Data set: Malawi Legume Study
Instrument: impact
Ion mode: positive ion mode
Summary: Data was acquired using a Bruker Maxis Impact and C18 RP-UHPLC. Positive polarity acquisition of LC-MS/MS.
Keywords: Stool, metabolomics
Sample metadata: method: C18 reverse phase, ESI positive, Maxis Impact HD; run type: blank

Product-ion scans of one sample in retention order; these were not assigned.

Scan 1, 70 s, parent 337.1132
156.961 (54), 197.015 (59), 198.996 (61), 229.964 (45), 231.020 (41), 240.986 (56), 249.033 (56), 265.075 (63), 281.924 (83), 284.982 (86), 285.850 (63), 288.902 (79), 289.971 (59), 292.924 (36), 314.134 (59), 316.882 (65), 319.875 (43), 331.119 (68), 331.236 (158), 333.760 (38), 337.108 (999)

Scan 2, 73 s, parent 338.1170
151.095 (195), 155.998 (210), 193.039 (158), 214.921 (255), 218.925 (173), 221.032 (195), 254.961 (210), 268.905 (120), 275.146 (165), 277.144 (143), 288.866 (188), 295.018 (195), 296.137 (128), 299.161 (173), 303.733 (143), 312.892 (150), 313.212 (240), 313.289 (270), 320.917 (188), 329.914 (158), 331.216 (203), 338.114 (999)

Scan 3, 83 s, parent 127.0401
84.043 (104), 84.961 (787), 85.053 (48), 97.027 (62), 102.972 (150), 110.033 (79), 120.986 (141), 127.042 (999)

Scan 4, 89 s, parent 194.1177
81.964 (66), 102.972 (100), 107.054 (62), 116.938 (72), 124.997 (69), 135.045 (434), 148.033 (75), 151.978 (72), 153.942 (59), 170.976 (131), 182.999 (81), 184.006 (103), 184.046 (69), 194.120 (999)

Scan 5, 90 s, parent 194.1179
83.088 (84), 98.978 (55), 120.076 (58), 135.046 (532), 136.048 (68), 149.014 (81), 161.086 (68), 170.960 (58), 181.844 (136), 185.045 (84), 190.116 (126), 192.075 (114), 194.121 (999)

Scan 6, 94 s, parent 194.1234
105.039 (366), 124.031 (488), 126.972 (266), 128.978 (266), 135.047 (999), 136.052 (366), 152.028 (211), 152.071 (222), 152.977 (244), 160.008 (311), 163.981 (444), 167.024 (377), 169.981 (333), 173.033 (344), 181.969 (277), 182.033 (211)

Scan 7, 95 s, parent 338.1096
86.994 (97), 163.115 (145), 177.006 (79), 192.045 (132), 198.119 (110), 242.906 (114), 242.950 (106), 271.765 (75), 272.132 (106), 272.812 (70), 277.872 (97), 305.895 (128), 307.180 (70), 312.903 (114), 315.860 (97), 317.001 (119), 331.214 (70), 338.112 (999)

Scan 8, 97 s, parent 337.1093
99.990 (94), 120.988 (66), 172.016 (51), 174.012 (63), 182.935 (71), 184.909 (71), 210.902 (63), 223.037 (57), 232.930 (57), 248.749 (63), 255.121 (51), 261.921 (66), 269.023 (51), 272.904 (51), 275.177 (77), 279.099 (86), 281.922 (77), 297.880 (83), 305.375 (94), 307.907 (66), 314.143 (49), 328.881 (57), 331.221 (46), 331.311 (49), 331.823 (46), 333.006 (68), 333.150 (63), 337.106 (999)

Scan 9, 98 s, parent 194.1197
125.966 (69), 135.046 (392), 146.976 (52), 170.977 (131), 178.047 (55), 179.106 (85), 182.998 (69), 183.970 (75), 194.120 (999)

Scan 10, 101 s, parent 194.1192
107.048 (85), 133.067 (75), 133.089 (65), 135.047 (350), 135.116 (105), 152.975 (95), 170.973 (95), 194.120 (999)

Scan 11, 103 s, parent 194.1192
89.062 (50), 95.086 (82), 105.035 (75), 109.064 (72), 125.083 (94), 135.047 (195), 135.084 (75), 143.007 (75), 152.964 (53), 154.943 (50), 169.974 (63), 190.982 (104), 192.113 (50), 194.121 (999)

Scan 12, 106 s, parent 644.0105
97.898 (67), 177.025 (57), 227.048 (70), 328.949 (86), 334.879 (67), 346.934 (51), 349.783 (63), 355.216 (51), 359.874 (111), 370.955 (86), 374.036 (67), 375.996 (67), 428.497 (67), 433.827 (79), 444.903 (92), 449.345 (70), 455.553 (73), 468.771 (105), 476.054 (98), 496.431 (67), 501.140 (101), 505.075 (63), 526.619 (98), 534.999 (89), 541.314 (76), 541.359 (89), 549.821 (79), 562.272 (73), 565.190 (54), 567.292 (101), 567.600 (98), 572.555 (51), 577.948 (86), 632.883 (86), 637.833 (70), 644.009 (999)

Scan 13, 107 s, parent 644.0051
99.046 (104), 102.972 (108), 239.235 (87), 257.976 (77), 333.884 (91), 350.949 (57), 355.030 (61), 369.824 (77), 378.910 (91), 403.798 (101), 416.878 (94), 431.991 (91), 434.077 (64), 434.443 (104), 441.262 (94), 442.908 (71), 450.857 (87), 481.320 (74), 495.356 (61), 498.526 (91), 509.209 (104), 515.191 (111), 521.827 (64), 525.636 (74), 538.566 (81), 550.529 (71), 555.055 (84), 563.021 (101), 568.463 (91), 569.623 (74), 591.622 (61), 597.016 (61), 614.546 (61), 624.915 (108), 641.015 (61), 644.009 (999)

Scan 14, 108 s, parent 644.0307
252.083 (500), 254.926 (599), 266.055 (500), 278.944 (599), 289.320 (799), 292.919 (500), 306.279 (649), 328.901 (999), 371.014 (524), 378.063 (474), 399.899 (749), 409.044 (550), 421.233 (774), 421.419 (574), 446.006 (550), 449.035 (774), 451.797 (924), 462.156 (524), 464.411 (674), 465.208 (649), 473.159 (524), 474.889 (899), 478.358 (799), 497.415 (624), 498.547 (624), 501.791 (899), 504.369 (849), 515.192 (899), 542.456 (524), 548.784 (624), 560.114 (699), 564.719 (599), 571.637 (924), 574.592 (500), 595.736 (524), 622.021 (699)

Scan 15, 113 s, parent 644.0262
102.091 (672), 206.129 (448), 309.924 (469), 358.889 (510), 390.365 (713), 401.723 (530), 402.184 (469), 416.886 (510), 419.266 (530), 422.432 (632), 424.894 (448), 425.850 (469), 430.881 (550), 442.686 (775), 486.753 (754), 493.371 (856), 516.679 (469), 519.346 (510), 520.407 (570), 520.466 (530), 521.039 (652), 523.674 (530), 526.417 (591), 541.864 (530), 544.892 (734), 549.823 (550), 555.985 (611), 556.785 (489), 563.064 (469), 563.308 (530), 582.039 (917), 588.679 (999), 602.030 (734), 628.749 (469), 640.992 (591), 641.511 (652)

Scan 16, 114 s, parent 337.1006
100.989 (264), 140.987 (426), 170.998 (338), 197.069 (397), 199.068 (367), 216.046 (441), 217.080 (485), 221.937 (397), 250.936 (235), 253.910 (279), 257.853 (308), 275.152 (323), 285.069 (441), 291.853 (352), 331.216 (999), 335.130 (544)

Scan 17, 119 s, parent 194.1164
98.976 (42), 107.055 (67), 107.934 (44), 121.068 (51), 135.046 (228), 136.054 (46), 150.990 (51), 155.016 (105), 165.045 (42), 170.960 (74), 173.031 (63), 182.157 (70), 191.045 (60), 194.120 (999)

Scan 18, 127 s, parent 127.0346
84.045 (76), 84.962 (999), 88.026 (87)

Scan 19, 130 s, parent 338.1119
127.958 (126), 143.006 (145), 192.982 (202), 195.083 (126), 208.078 (158), 256.890 (120), 286.060 (164), 297.966 (171), 303.883 (196), 314.960 (177), 315.285 (164), 315.921 (158), 331.217 (424), 333.986 (164), 338.111 (999)

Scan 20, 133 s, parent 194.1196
84.939 (65), 91.057 (55), 107.087 (67), 135.046 (334), 141.971 (42), 170.012 (70), 183.025 (85), 188.998 (57), 194.121 (999)

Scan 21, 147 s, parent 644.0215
143.059 (721), 237.030 (511), 243.898 (581), 247.086 (535), 255.021 (860), 316.217 (581), 349.988 (744), 355.215 (511), 398.808 (442), 405.267 (581), 414.796 (674), 420.334 (442), 448.052 (604), 451.064 (418), 461.110 (604), 483.309 (488), 491.284 (465), 502.867 (465), 510.888 (465), 528.916 (581), 534.710 (442), 540.001 (488), 541.466 (674), 543.833 (651), 543.907 (465), 551.832 (442), 551.865 (395), 571.562 (999), 572.330 (814), 583.858 (511), 595.128 (558), 603.090 (604), 619.982 (488), 637.635 (511), 640.290 (814), 641.510 (465)

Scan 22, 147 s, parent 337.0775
83.021 (363), 191.942 (681), 235.008 (560), 237.032 (242), 250.972 (469), 262.927 (363), 273.006 (303), 297.081 (272), 308.918 (348), 312.935 (318), 315.009 (257), 320.938 (242), 322.861 (515), 331.221 (999), 335.235 (484)

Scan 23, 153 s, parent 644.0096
83.023 (107), 224.870 (85), 224.937 (49), 259.985 (56), 318.884 (58), 326.024 (66), 337.110 (80), 339.227 (58), 360.324 (54), 371.169 (58), 379.832 (63), 390.784 (54), 392.867 (56), 422.102 (76), 451.288 (46), 457.844 (61), 467.563 (58), 471.515 (58), 475.910 (95), 477.019 (56), 497.044 (44), 511.060 (51), 520.221 (80), 525.459 (46), 532.103 (61), 536.994 (58), 543.350 (95), 554.413 (68), 560.478 (68), 560.556 (51), 574.198 (61), 591.229 (93), 603.308 (63), 622.030 (78), 640.985 (49), 644.004 (999)

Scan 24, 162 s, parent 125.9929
84.962 (999), 88.024 (53), 95.054 (44), 102.972 (218), 115.044 (57), 120.987 (45)

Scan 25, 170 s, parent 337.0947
97.031 (367), 99.117 (387), 118.002 (387), 147.993 (530), 157.010 (774), 163.001 (550), 165.093 (510), 204.931 (510), 206.955 (693), 218.947 (408), 221.070 (510), 224.949 (550), 230.149 (428), 238.873 (367), 248.915 (632), 252.953 (530), 261.044 (387), 269.056 (571), 274.987 (591), 282.946 (408), 283.110 (999), 291.100 (632), 292.889 (408), 293.097 (428), 296.204 (448), 306.943 (448), 311.109 (469), 313.199 (510), 314.208 (774), 317.156 (774), 317.863 (367), 329.207 (428), 330.880 (489), 330.925 (937), 331.921 (347), 332.970 (367)

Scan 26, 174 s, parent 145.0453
84.958 (178), 97.007 (70), 98.973 (95), 101.986 (98), 104.016 (92), 104.048 (181), 122.022 (999), 123.937 (51), 127.047 (98), 128.091 (67), 134.982 (76), 135.010 (117), 142.986 (86), 143.033 (67)

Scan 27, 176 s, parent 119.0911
96.996 (686), 110.968 (160), 119.093 (999)

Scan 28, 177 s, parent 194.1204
102.969 (95), 107.051 (95), 125.989 (104), 135.046 (270), 142.983 (83), 144.128 (101), 145.004 (65), 149.987 (77), 151.057 (50), 153.957 (68), 161.034 (80), 167.125 (65), 168.948 (68), 171.070 (89), 174.967 (95), 188.941 (65), 188.964 (127), 194.120 (999)

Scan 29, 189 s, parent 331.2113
113.056 (116), 136.920 (78), 149.060 (120), 152.097 (84), 152.892 (65), 154.074 (74), 165.021 (68), 182.849 (52), 195.018 (68), 209.958 (65), 217.076 (158), 234.923 (55), 252.991 (58), 255.031 (71), 270.871 (52), 271.788 (61), 282.055 (68), 283.914 (52), 289.063 (81), 306.984 (65), 324.762 (58), 329.194 (120), 331.210 (999)

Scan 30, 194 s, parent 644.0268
122.980 (560), 139.917 (500), 141.066 (659), 184.980 (580), 225.977 (520), 236.897 (540), 239.024 (480), 265.086 (560), 297.112 (560), 337.364 (460), 340.880 (679), 344.884 (520), 365.200 (580), 376.780 (540), 391.340 (480), 432.813 (739), 454.014 (619), 460.224 (520), 464.878 (639), 485.860 (520), 499.595 (520), 514.854 (799), 530.531 (520), 545.947 (460), 559.315 (500), 561.318 (560), 568.893 (739), 580.472 (560), 580.931 (719), 581.294 (719), 586.335 (719), 602.212 (580), 605.179 (719), 606.310 (500), 622.019 (999), 631.141 (639)

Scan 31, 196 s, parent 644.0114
155.057 (96), 162.026 (82), 204.960 (130), 220.820 (92), 236.956 (113), 294.942 (89), 337.204 (96), 338.220 (106), 342.134 (99), 369.031 (89), 377.110 (96), 387.092 (96), 398.329 (103), 401.917 (99), 420.109 (86), 423.892 (110), 467.027 (86), 467.490 (89), 469.090 (150), 470.831 (127), 497.952 (99), 501.961 (106), 507.184 (96), 511.413 (96), 516.281 (110), 528.021 (96), 538.678 (96), 540.008 (110), 547.631 (127), 549.923 (86), 567.324 (82), 595.989 (86), 622.886 (116), 639.900 (86), 641.005 (110), 644.009 (999)

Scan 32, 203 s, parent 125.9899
84.962 (999), 99.022 (109), 102.973 (271), 108.046 (78)

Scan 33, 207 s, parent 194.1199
98.062 (97), 123.110 (102), 127.116 (55), 135.046 (354), 135.993 (80), 148.024 (72), 170.946 (53), 170.985 (116), 180.954 (86), 182.061 (102), 182.953 (86), 188.005 (64), 190.985 (66), 194.119 (999)

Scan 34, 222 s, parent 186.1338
74.932 (38), 75.029 (40), 84.963 (120), 89.044 (65), 102.972 (67), 113.027 (53), 117.984 (102), 119.977 (69), 121.021 (98), 127.095 (138), 141.091 (60), 144.992 (56), 145.073 (62), 145.111 (169), 147.087 (60), 157.981 (102), 161.973 (47), 162.003 (69), 162.020 (98), 163.004 (51), 163.074 (53), 163.117 (999), 164.111 (53), 168.067 (71), 168.215 (47), 176.059 (36), 178.025 (45), 181.012 (122), 181.126 (258), 182.018 (38), 182.135 (47)

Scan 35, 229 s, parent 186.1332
75.026 (225), 93.037 (49), 97.069 (51), 98.977 (49), 107.055 (80), 114.973 (47), 126.056 (62), 127.093 (89), 132.972 (67), 135.090 (49), 139.989 (38), 145.109 (214), 152.033 (47), 153.957 (58), 162.909 (42), 162.979 (40), 163.117 (999), 164.118 (67), 168.107 (82), 170.955 (42), 170.973 (56), 180.033 (60), 181.014 (91), 181.059 (38), 181.128 (254), 181.960 (47), 182.127 (71), 183.130 (65), 186.134 (419)

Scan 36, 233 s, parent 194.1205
92.953 (90), 105.035 (74), 111.082 (86), 124.087 (58), 133.104 (74), 135.014 (80), 135.048 (371), 136.049 (102), 166.046 (141), 170.983 (99), 171.004 (90), 194.119 (999)

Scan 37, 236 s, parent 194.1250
107.037 (112), 107.085 (107), 111.025 (125), 134.067 (197), 135.046 (999), 146.968 (112), 164.987 (130), 177.020 (94), 178.066 (103)

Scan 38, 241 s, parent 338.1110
102.972 (310), 117.995 (267), 150.072 (366), 228.882 (380), 239.869 (605), 249.991 (408), 252.991 (281), 255.098 (422), 257.112 (310), 262.942 (521), 272.906 (324), 275.342 (295), 287.017 (338), 292.109 (295), 295.004 (295), 306.677 (352), 317.224 (239), 320.891 (295), 324.926 (239), 331.210 (267), 338.108 (999)

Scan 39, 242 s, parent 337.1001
81.033 (500), 84.961 (379), 96.047 (419), 105.038 (419), 121.097 (400), 140.993 (439), 193.064 (539), 196.944 (419), 206.898 (340), 214.909 (400), 214.978 (999), 219.049 (419), 220.857 (679), 220.927 (599), 230.914 (539), 237.756 (679), 253.890 (479), 272.975 (360), 276.998 (539), 281.108 (400), 288.083 (360), 289.127 (400), 289.244 (519), 290.923 (519), 290.980 (360), 294.899 (479), 295.290 (699), 302.070 (479), 313.184 (400), 313.930 (340), 316.952 (579), 330.889 (500), 331.190 (360), 331.899 (539)

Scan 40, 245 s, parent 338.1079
128.990 (204), 135.971 (233), 139.042 (213), 151.014 (242), 154.085 (320), 163.049 (242), 172.919 (194), 173.052 (184), 201.945 (233), 212.916 (281), 219.015 (388), 230.006 (242), 237.952 (252), 242.956 (271), 244.942 (252), 248.148 (310), 252.910 (233), 262.054 (242), 268.953 (310), 280.099 (291), 282.835 (252), 283.027 (378), 304.890 (184), 304.997 (204), 310.878 (242), 312.898 (155), 313.026 (175), 313.920 (252), 314.992 (223), 315.151 (242), 320.975 (281), 329.173 (242), 331.220 (427), 332.214 (204), 332.925 (271), 338.110 (999)
